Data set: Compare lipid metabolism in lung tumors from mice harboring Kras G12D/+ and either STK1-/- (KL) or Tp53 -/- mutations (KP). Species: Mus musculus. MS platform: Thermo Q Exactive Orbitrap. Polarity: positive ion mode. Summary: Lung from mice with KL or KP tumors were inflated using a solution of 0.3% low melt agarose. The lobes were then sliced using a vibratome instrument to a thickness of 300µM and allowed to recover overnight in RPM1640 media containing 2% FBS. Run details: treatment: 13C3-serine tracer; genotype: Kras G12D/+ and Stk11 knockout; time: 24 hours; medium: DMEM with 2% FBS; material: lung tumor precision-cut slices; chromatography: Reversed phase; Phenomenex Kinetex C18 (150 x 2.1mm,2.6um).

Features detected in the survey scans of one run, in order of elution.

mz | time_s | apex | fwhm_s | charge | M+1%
978.773 | 952 | 1.5e6 | 19 | - | -
1758.479 | 952 | 6.6e5 | 14 | 1 | 113
976.760 | 952 | 4.9e6 | 10 | - | -
898.728 | 952 | 2.3e6 | 13 | 1 | 46
1469.023 | 952 | 2.0e6 | 6 | 1 | 66
1451.996 | 952 | 1.3e6 | 7 | 1 | 83
1708.463 | 952 | 1.2e6 | 17 | - | -
601.519 | 952 | 9.8e5 | 9 | 1 | 59
842.687 | 952 | 9.6e5 | 7 | 1 | 53
1710.470 | 952 | 9.0e5 | 16 | - | -
914.854 | 952 | 6.6e5 | 27 | - | -
885.737 | 952 | 6.4e5 | 26 | - | -
977.836 | 953 | 5.2e6 | 26 | - | -
902.746 | 953 | 1.7e6 | 13 | - | -
827.713 | 953 | 1.2e6 | 15 | - | -
1473.978 | 953 | 8.9e5 | 8 | - | -
1754.527 | 953 | 8.1e5 | 16 | 1 | 100
825.660 | 953 | 8.0e5 | 8 | - | -
804.744 | 953 | 6.9e5 | 16 | - | -
565.567 | 953 | 5.6e5 | 8 | - | -
934.879 | 953 | 1.5e6 | 40 | - | -
1030.880 | 953 | 9.4e5 | 3 | - | -
934.718 | 953 | 5.7e5 | 7 | - | -
680.634 | 954 | 2.3e6 | 15 | 1 | 55
981.715 | 954 | 1.0e6 | 6 | 1 | 71
670.598 | 954 | 9.2e5 | 6 | - | -
715.607 | 955 | 9.3e5 | 6 | - | -
863.754 | 955 | 9.0e5 | 16 | - | -
810.718 | 955 | 1.1e6 | 8 | - | -
813.698 | 955 | 1.0e6 | 3 | - | -
1757.551 | 955 | 5.8e5 | 23 | - | -
813.683 | 956 | 1.7e6 | 3 | 1 | 33
714.603 | 956 | 1.7e6 | 7 | - | -
909.716 | 956 | 1.1e6 | 16 | - | -
855.762 | 957 | 5.5e6 | 26 | - | -
811.722 | 957 | 6.2e5 | 13 | - | -
905.764 | 958 | 3.6e6 | 16 | 1 | 36
860.734 | 958 | 1.4e6 | 13 | 1 | 65
888.792 | 959 | 1.9e6 | 25 | - | -
879.783 | 959 | 3.7e6 | 20 | - | -
820.783 | 959 | 1.2e6 | 3 | 1 | 32
981.788 | 959 | 7.6e5 | 18 | - | -
910.720 | 960 | 6.8e5 | 14 | - | -
980.778 | 960 | 6.4e5 | 14 | - | -
904.761 | 960 | 5.5e6 | 15 | - | -
955.780 | 960 | 1.6e6 | 12 | - | -
758.629 | 960 | 1.1e6 | 8 | 1 | 44
865.767 | 960 | 1.0e6 | 4 | - | -
831.745 | 960 | 8.1e5 | 15 | 1 | 52
870.799 | 960 | 8.0e5 | 9 | - | -
883.700 | 960 | 5.9e5 | 13 | - | -
1684.463 | 961 | 4.5e6 | 16 | - | -
935.882 | 961 | 1.2e6 | 27 | - | -
744.650 | 961 | 6.8e5 | 4 | 1 | 44
1687.472 | 961 | 1.5e6 | 13 | - | -
930.759 | 961 | 1.4e6 | 23 | - | -
853.783 | 961 | 1.2e6 | 15 | - | -
878.780 | 962 | 6.2e6 | 19 | - | -
870.702 | 962 | 5.7e6 | 18 | - | -
954.776 | 962 | 2.4e6 | 14 | - | -
856.765 | 962 | 2.1e6 | 18 | 1 | 26
1002.849 | 962 | 1.4e6 | 32 | - | -
889.796 | 962 | 1.2e6 | 15 | - | -
859.714 | 962 | 9.4e5 | 16 | - | -
1758.558 | 962 | 5.9e5 | 8 | - | -
862.785 | 962 | 1.6e6 | 16 | - | -
838.752 | 962 | 8.8e5 | 8 | - | -
1681.514 | 963 | 6.3e6 | 15 | - | -
888.828 | 963 | 2.4e6 | 28 | - | -
1683.521 | 963 | 8.4e5 | 15 | - | -
509.493 | 963 | 7.8e5 | 11 | - | -
813.685 | 963 | 1.3e6 | 6 | 1 | 52
1003.852 | 963 | 1.0e6 | 23 | - | -
518.369 | 963 | 9.5e5 | 19 | - | -
863.788 | 964 | 1.2e6 | 17 | - | -
872.707 | 964 | 7.7e5 | 8 | - | -
1688.476 | 964 | 6.4e5 | 13 | - | -
1685.466 | 964 | 5.8e6 | 15 | 1 | 63
720.650 | 964 | 2.4e6 | 8 | 1 | 53
880.788 | 964 | 9.2e5 | 10 | - | -
846.757 | 964 | 6.2e5 | 3 | 1 | 54
547.472 | 964 | 6.1e5 | 14 | - | -
957.715 | 965 | 1.0e6 | 12 | 1 | 72
1673.503 | 965 | 5.6e5 | 15 | - | -
576.507 | 966 | 6.1e6 | 17 | 1 | 17
952.760 | 966 | 5.4e6 | 21 | - | -
890.792 | 966 | 4.1e6 | 21 | 1 | 54
1682.517 | 966 | 2.8e6 | 13 | - | -
871.705 | 966 | 1.9e6 | 17 | - | -
934.821 | 966 | 9.8e5 | 17 | - | -
889.832 | 966 | 7.8e5 | 14 | - | -
911.685 | 966 | 6.3e5 | 21 | - | -
1002.776 | 966 | 1.7e6 | 13 | - | -
864.765 | 966 | 8.6e5 | 16 | - | -
553.510 | 966 | 7.0e5 | 18 | - | -
734.630 | 967 | 1.2e6 | 9 | 1 | 51
728.634 | 967 | 1.0e6 | 7 | - | -
685.613 | 967 | 8.3e5 | 8 | - | -
834.719 | 967 | 1.9e6 | 12 | 1 | 63
811.757 | 967 | 1.3e6 | 12 | - | -
880.789 | 967 | 1.0e6 | 4 | - | -
799.681 | 967 | 7.2e5 | 5 | - | -
807.573 | 967 | 7.1e5 | 19 | - | -
1003.777 | 968 | 1.7e6 | 25 | - | -
892.800 | 968 | 1.5e6 | 17 | - | -
920.828 | 968 | 1.1e6 | 16 | 1 | 91
1667.545 | 968 | 9.4e5 | 16 | 1 | 102
908.776 | 968 | 6.9e5 | 9 | - | -
935.825 | 968 | 6.8e5 | 20 | - | -
878.747 | 969 | 2.8e6 | 17 | - | -
668.682 | 969 | 2.2e6 | 7 | 1 | 46
666.676 | 969 | 1.7e6 | 7 | - | -
839.713 | 969 | 6.5e5 | 7 | - | -
696.614 | 969 | 7.7e5 | 8 | - | -
729.637 | 969 | 6.2e5 | 5 | - | -
699.595 | 970 | 3.3e6 | 7 | 1 | 42
982.871 | 970 | 1.6e6 | 34 | - | -
667.679 | 970 | 1.6e6 | 6 | - | -
1736.572 | 970 | 7.2e5 | 16 | 1 | 61
563.540 | 970 | 4.8e6 | 37 | 1 | 39
727.566 | 970 | 3.6e6 | 6 | 1 | 54
838.814 | 970 | 2.9e6 | 32 | - | -
810.755 | 970 | 2.2e6 | 13 | - | -
819.780 | 970 | 1.6e6 | 28 | - | -
945.730 | 970 | 7.9e5 | 16 | - | -
869.795 | 971 | 1.1e6 | 6 | - | -
933.733 | 971 | 8.2e5 | 9 | - | -
604.538 | 971 | 7.5e5 | 7 | - | -
908.734 | 971 | 6.2e5 | 17 | - | -
749.548 | 971 | 5.9e5 | 6 | - | -
961.832 | 971 | 5.7e5 | 21 | - | -
744.592 | 971 | 4.2e6 | 7 | 1 | 46
538.527 | 971 | 2.3e6 | 32 | - | -
935.730 | 971 | 9.2e5 | 10 | - | -
1731.530 | 972 | 8.3e5 | 9 | 1 | 43
671.503 | 972 | 5.8e5 | 15 | - | -
930.780 | 972 | 4.3e6 | 14 | - | -
936.766 | 972 | 1.5e6 | 10 | 1 | 63
837.739 | 972 | 1.3e6 | 12 | - | -
910.751 | 972 | 1.0e6 | 31 | 1 | 65
1729.522 | 972 | 1.0e6 | 8 | - | -
964.781 | 972 | 7.5e5 | 17 | - | -
1740.527 | 972 | 6.5e5 | 5 | - | -
995.330 | 972 | 5.8e5 | 7 | 1 | 100
958.822 | 973 | 5.0e6 | 19 | 1 | 75
1735.481 | 973 | 1.1e6 | 11 | - | -
1049.836 | 973 | 7.4e5 | 17 | - | -
839.817 | 973 | 6.6e5 | 19 | - | -
936.801 | 973 | 3.2e6 | 24 | - | -
909.788 | 974 | 1.6e6 | 18 | - | -
960.766 | 974 | 9.4e5 | 16 | 1 | 73
983.880 | 974 | 7.1e5 | 27 | - | -
978.777 | 974 | 2.5e6 | 10 | 1 | 76
836.736 | 974 | 2.4e6 | 10 | - | -
1730.526 | 974 | 1.1e6 | 17 | - | -
1734.479 | 974 | 8.6e5 | 11 | - | -
994.330 | 974 | 7.9e5 | 6 | - | -
1736.486 | 975 | 6.5e5 | 6 | 1 | 43
911.791 | 977 | 3.4e6 | 19 | - | -
907.842 | 977 | 2.1e6 | 24 | - | -
1048.833 | 977 | 1.1e6 | 16 | - | -
983.730 | 977 | 5.6e5 | 8 | - | -
888.766 | 977 | 2.2e6 | 16 | 1 | 65
893.799 | 978 | 1.2e6 | 24 | 1 | 59
812.734 | 978 | 7.1e5 | 8 | - | -
537.524 | 979 | 5.7e6 | 37 | - | -
660.665 | 979 | 5.4e6 | 7 | 1 | 57
910.787 | 979 | 5.4e6 | 19 | - | -
841.765 | 979 | 2.8e6 | 27 | - | -
937.805 | 979 | 2.2e6 | 22 | - | -
916.780 | 979 | 1.9e6 | 22 | 1 | 40
585.524 | 979 | 1.0e6 | 19 | - | -
700.657 | 979 | 7.8e5 | 4 | 1 | 42
1004.776 | 979 | 6.6e5 | 9 | - | -
1022.817 | 979 | 7.2e5 | 14 | - | -
980.788 | 980 | 8.5e5 | 18 | - | -
570.524 | 980 | 4.0e6 | 7 | 1 | 42
860.736 | 980 | 1.4e6 | 9 | 1 | 64
609.524 | 980 | 7.7e5 | 25 | 1 | 59
622.649 | 981 | 1.7e6 | 6 | 1 | 55
630.618 | 981 | 7.6e5 | 20 | - | -
835.721 | 981 | 7.1e5 | 5 | - | -
936.838 | 981 | 6.3e5 | 26 | - | -
553.498 | 981 | 1.8e6 | 6 | 1 | 46
913.832 | 981 | 1.6e6 | 18 | - | -
861.801 | 981 | 1.5e6 | 18 | - | -
864.748 | 981 | 1.4e6 | 21 | - | -
891.778 | 981 | 1.2e6 | 31 | - | -
912.795 | 981 | 1.2e6 | 14 | - | -
1001.826 | 981 | 7.6e5 | 27 | - | -
913.763 | 982 | 2.6e6 | 28 | 1 | 51
817.691 | 982 | 8.4e5 | 8 | - | -
842.768 | 982 | 1.7e6 | 25 | 1 | 36
850.750 | 983 | 7.2e5 | 5 | 1 | 79
915.777 | 983 | 2.8e6 | 22 | - | -
566.559 | 983 | 9.5e5 | 19 | - | -
952.813 | 983 | 7.7e5 | 19 | - | -
941.811 | 986 | 1.7e6 | 21 | - | -
625.519 | 986 | 1.0e6 | 26 | 1 | 55
963.780 | 986 | 7.5e5 | 23 | - | -
970.844 | 986 | 6.7e5 | 12 | 1 | 70
906.749 | 986 | 1.4e6 | 23 | - | -
988.926 | 986 | 8.6e5 | 30 | - | -
864.766 | 987 | 9.4e5 | 10 | - | -
990.824 | 987 | 7.3e5 | 17 | - | -
906.791 | 987 | 6.7e5 | 13 | - | -
565.556 | 988 | 2.4e6 | 28 | - | -
942.813 | 988 | 1.3e6 | 12 | 1 | 41
1784.494 | 988 | 1.1e6 | 19 | 1 | 141
957.791 | 988 | 7.5e5 | 13 | - | -
890.854 | 988 | 6.3e5 | 23 | - | -
940.808 | 989 | 3.0e6 | 23 | - | -
1779.539 | 989 | 1.6e6 | 14 | 1 | 109
838.750 | 989 | 1.3e6 | 7 | 1 | 72
589.516 | 989 | 9.4e5 | 7 | 1 | 52
1787.505 | 989 | 6.3e5 | 10 | - | -
928.796 | 990 | 3.7e6 | 19 | 1 | 67
874.730 | 990 | 2.0e6 | 7 | 1 | 50
747.684 | 991 | 5.1e6 | 23 | - | -
1781.545 | 991 | 1.3e6 | 13 | - | -
751.636 | 992 | 5.9e5 | 14 | - | -
993.731 | 993 | 1.7e6 | 13 | 1 | 69
921.721 | 993 | 1.7e6 | 23 | - | -
885.716 | 993 | 1.7e6 | 10 | 1 | 67
748.687 | 993 | 1.3e6 | 19 | - | -
834.719 | 993 | 9.4e5 | 13 | - | -
845.723 | 993 | 9.3e5 | 12 | 1 | 72
862.750 | 993 | 3.4e6 | 9 | 1 | 84
902.798 | 993 | 3.2e6 | 22 | - | -
938.781 | 993 | 9.9e5 | 14 | - | -
1471.038 | 993 | 8.1e5 | 5 | 1 | 87
1002.812 | 993 | 6.6e5 | 13 | - | -
1014.824 | 993 | 5.9e5 | 17 | 1 | 84
596.540 | 993 | 5.7e5 | 6 | - | -
684.613 | 994 | 4.2e6 | 14 | 1 | 49
864.801 | 994 | 3.5e6 | 23 | 1 | 58
836.735 | 994 | 1.4e6 | 11 | 1 | 65
914.815 | 994 | 1.2e6 | 18 | - | -
1454.012 | 994 | 6.8e5 | 12 | 1 | 104
1031.883 | 995 | 6.7e5 | 19 | - | -
866.808 | 996 | 7.1e5 | 20 | - | -
1128.316 | 996 | 3.0e6 | 7 | 1 | 95
1004.792 | 996 | 6.9e5 | 46 | - | -
1756.541 | 997 | 1.1e6 | 21 | - | -
989.930 | 997 | 7.1e5 | 33 | 1 | 42
670.634 | 997 | 6.5e5 | 7 | 1 | 54
635.597 | 998 | 8.6e5 | 6 | - | -
932.806 | 998 | 7.2e5 | 16 | - | -
529.498 | 998 | 5.9e6 | 6 | 1 | 37
546.524 | 998 | 5.8e6 | 6 | 1 | 36
1008.895 | 998 | 3.1e6 | 36 | - | -
840.766 | 998 | 9.8e5 | 17 | - | -
1760.494 | 998 | 9.2e5 | 17 | - | -
934.720 | 998 | 8.8e5 | 9 | - | -
551.480 | 999 | 5.9e5 | 6 | - | -
988.861 | 1000 | 6.1e5 | 10 | - | -
933.715 | 1000 | 1.4e6 | 10 | - | -
1761.497 | 1000 | 1.2e6 | 17 | 1 | 78
1755.539 | 1000 | 8.7e5 | 14 | - | -
967.823 | 1000 | 5.9e5 | 9 | - | -
882.785 | 1001 | 8.5e5 | 3 | - | -
931.797 | 1001 | 6.0e5 | 12 | - | -
912.799 | 1001 | 3.6e6 | 48 | - | -
1757.545 | 1001 | 8.4e5 | 11 | - | -
843.707 | 1001 | 8.3e5 | 18 | - | -
954.791 | 1002 | 6.1e6 | 16 | 1 | 66
843.808 | 1002 | 4.2e6 | 15 | 1 | 25
900.745 | 1002 | 1.3e6 | 5 | - | -
987.856 | 1002 | 1.2e6 | 17 | - | -
908.733 | 1002 | 9.0e5 | 7 | - | -
982.749 | 1002 | 5.8e5 | 14 | 1 | 85
1002.848 | 1002 | 1.4e6 | 20 | 1 | 78
962.781 | 1002 | 1.0e6 | 14 | - | -
734.630 | 1002 | 5.7e5 | 8 | - | -
846.757 | 1003 | 1.4e6 | 16 | 1 | 57
784.645 | 1003 | 2.3e6 | 9 | - | -
830.733 | 1003 | 9.8e5 | 23 | - | -
628.624 | 1003 | 6.8e5 | 8 | 1 | 58
696.650 | 1004 | 1.2e6 | 15 | - | -
568.535 | 1004 | 6.9e5 | 3 | - | -
593.587 | 1004 | 6.6e5 | 10 | 1 | 48
830.760 | 1004 | 4.6e6 | 18 | - | -
913.805 | 1004 | 2.2e6 | 34 | - | -
986.853 | 1005 | 1.6e6 | 24 | - | -
785.648 | 1005 | 1.5e6 | 7 | 1 | 24
938.817 | 1005 | 1.1e6 | 6 | - | -
840.795 | 1005 | 1.0e6 | 16 | - | -
836.802 | 1005 | 1.3e6 | 13 | - | -
661.613 | 1005 | 9.8e5 | 16 | 1 | 44
888.800 | 1005 | 8.3e5 | 12 | - | -
697.653 | 1005 | 7.0e5 | 7 | - | -
643.622 | 1006 | 7.9e5 | 17 | - | -
912.734 | 1006 | 5.6e5 | 18 | - | -
725.694 | 1006 | 1.8e6 | 16 | - | -
980.792 | 1006 | 1.0e6 | 19 | 1 | 83
860.736 | 1006 | 9.5e5 | 24 | - | -
878.745 | 1006 | 8.6e5 | 12 | - | -
866.779 | 1006 | 6.5e5 | 4 | - | -
813.685 | 1007 | 1.6e6 | 2 | - | -
815.700 | 1007 | 1.2e6 | 5 | - | -
911.730 | 1008 | 1.0e6 | 12 | - | -
1787.513 | 1008 | 9.4e5 | 12 | 1 | 63
959.802 | 1008 | 7.7e5 | 21 | - | -
681.695 | 1009 | 4.7e6 | 8 | - | -
680.691 | 1009 | 4.6e6 | 7 | - | -
835.794 | 1009 | 4.5e6 | 25 | - | -
857.761 | 1009 | 2.1e6 | 18 | - | -
912.766 | 1009 | 2.0e6 | 15 | - | -
979.850 | 1009 | 9.3e5 | 30 | - | -
724.717 | 1009 | 6.7e5 | 7 | - | -
861.737 | 1009 | 6.2e5 | 21 | - | -
710.629 | 1009 | 4.2e6 | 15 | 1 | 44
1009.899 | 1009 | 2.6e6 | 27 | 1 | 40
831.763 | 1009 | 2.2e6 | 20 | 1 | 39
647.573 | 1009 | 2.2e6 | 19 | 1 | 55
917.812 | 1009 | 2.2e6 | 23 | 1 | 66
726.697 | 1009 | 1.3e6 | 15 | - | -
889.805 | 1009 | 1.3e6 | 7 | - | -
535.508 | 1009 | 8.0e5 | 7 | - | -
509.493 | 1009 | 6.4e5 | 5 | - | -
718.575 | 1009 | 5.8e5 | 8 | - | -
926.744 | 1010 | 7.2e5 | 11 | - | -
642.618 | 1011 | 1.2e6 | 18 | - | -
561.524 | 1011 | 8.3e5 | 31 | - | -
1738.500 | 1011 | 2.5e6 | 19 | - | -
829.728 | 1011 | 1.7e6 | 19 | - | -
938.816 | 1011 | 9.6e5 | 11 | 1 | 77
813.734 | 1011 | 5.9e5 | 6 | - | -
920.771 | 1011 | 5.7e5 | 16 | - | -
575.503 | 1012 | 5.0e6 | 25 | - | -
601.519 | 1012 | 4.4e6 | 21 | - | -
956.855 | 1012 | 2.8e6 | 31 | 1 | 37
864.767 | 1012 | 2.7e6 | 20 | 1 | 62
915.816 | 1012 | 7.6e5 | 38 | - | -
916.808 | 1012 | 3.5e6 | 24 | - | -
839.747 | 1012 | 1.3e6 | 6 | - | -
961.745 | 1012 | 6.0e5 | 27 | - | -
858.764 | 1013 | 1.1e6 | 20 | - | -
904.796 | 1013 | 5.5e6 | 24 | - | -
578.522 | 1013 | 2.0e6 | 35 | - | -
906.803 | 1013 | 9.3e5 | 17 | - | -
959.729 | 1013 | 5.8e5 | 9 | - | -
562.527 | 1013 | 5.8e5 | 8 | - | -
522.524 | 1014 | 2.6e6 | 8 | 1 | 47
555.513 | 1014 | 6.2e5 | 9 | - | -
573.488 | 1014 | 5.7e5 | 12 | - | -
602.522 | 1014 | 1.9e6 | 21 | 1 | 22
882.750 | 1014 | 1.6e6 | 19 | - | -
505.498 | 1014 | 1.5e6 | 8 | - | -
572.540 | 1014 | 1.5e6 | 8 | 1 | 43
910.750 | 1014 | 8.8e5 | 9 | - | -
656.619 | 1014 | 7.7e5 | 6 | - | -
1731.538 | 1015 | 4.1e6 | 17 | 1 | 122
812.733 | 1015 | 5.8e5 | 9 | - | -
1736.494 | 1016 | 3.2e6 | 17 | - | -
1734.548 | 1016 | 1.7e6 | 9 | - | -
1739.504 | 1016 | 1.4e6 | 18 | - | -
506.501 | 1016 | 8.9e5 | 7 | - | -
1782.558 | 1016 | 8.4e5 | 15 | - | -
959.752 | 1016 | 8.4e5 | 7 | - | -
937.699 | 1016 | 8.0e5 | 22 | - | -
941.723 | 1016 | 6.6e5 | 8 | - | -
577.519 | 1017 | 4.5e6 | 47 | - | -
946.844 | 1017 | 9.2e5 | 21 | - | -
1737.497 | 1017 | 3.9e6 | 17 | - | -
958.750 | 1017 | 1.3e6 | 8 | - | -
576.507 | 1018 | 2.1e6 | 20 | - | -
888.794 | 1018 | 1.5e6 | 25 | - | -
839.779 | 1018 | 1.0e6 | 18 | - | -
905.800 | 1018 | 3.1e6 | 25 | - | -
908.733 | 1018 | 6.1e5 | 6 | - | -
979.816 | 1019 | 6.9e5 | 21 | - | -
770.666 | 1019 | 9.0e5 | 7 | 1 | 69
893.723 | 1019 | 7.9e5 | 22 | - | -
947.845 | 1019 | 6.7e5 | 19 | - | -
725.612 | 1019 | 6.6e5 | 20 | - | -
760.644 | 1020 | 1.4e6 | 10 | 1 | 68
841.725 | 1020 | 1.0e6 | 22 | 1 | 72
879.798 | 1020 | 6.7e5 | 9 | - | -
722.665 | 1021 | 1.8e6 | 14 | 1 | 51
721.660 | 1021 | 1.6e6 | 16 | - | -
647.503 | 1021 | 1.3e6 | 17 | - | -
976.758 | 1021 | 6.4e5 | 10 | - | -
978.774 | 1021 | 5.6e5 | 12 | - | -
701.623 | 1022 | 1.0e6 | 19 | - | -
1781.554 | 1022 | 6.7e5 | 19 | - | -
888.764 | 1023 | 1.3e6 | 17 | - | -
909.732 | 1023 | 1.7e6 | 14 | 1 | 51
834.719 | 1023 | 5.7e5 | 11 | - | -
723.605 | 1024 | 3.5e6 | 18 | - | -
890.782 | 1024 | 1.4e6 | 21 | - | -
702.626 | 1024 | 6.4e5 | 16 | - | -
889.805 | 1025 | 6.3e5 | 3 | - | -
1025.836 | 1025 | 2.7e6 | 40 | 1 | 45
687.628 | 1025 | 8.2e5 | 10 | 1 | 50
931.782 | 1026 | 1.7e6 | 13 | - | -
840.766 | 1026 | 1.5e6 | 7 | 1 | 53
548.540 | 1026 | 8.4e5 | 9 | - | -
724.608 | 1026 | 1.9e6 | 18 | - | -
930.779 | 1027 | 1.5e6 | 9 | - | -
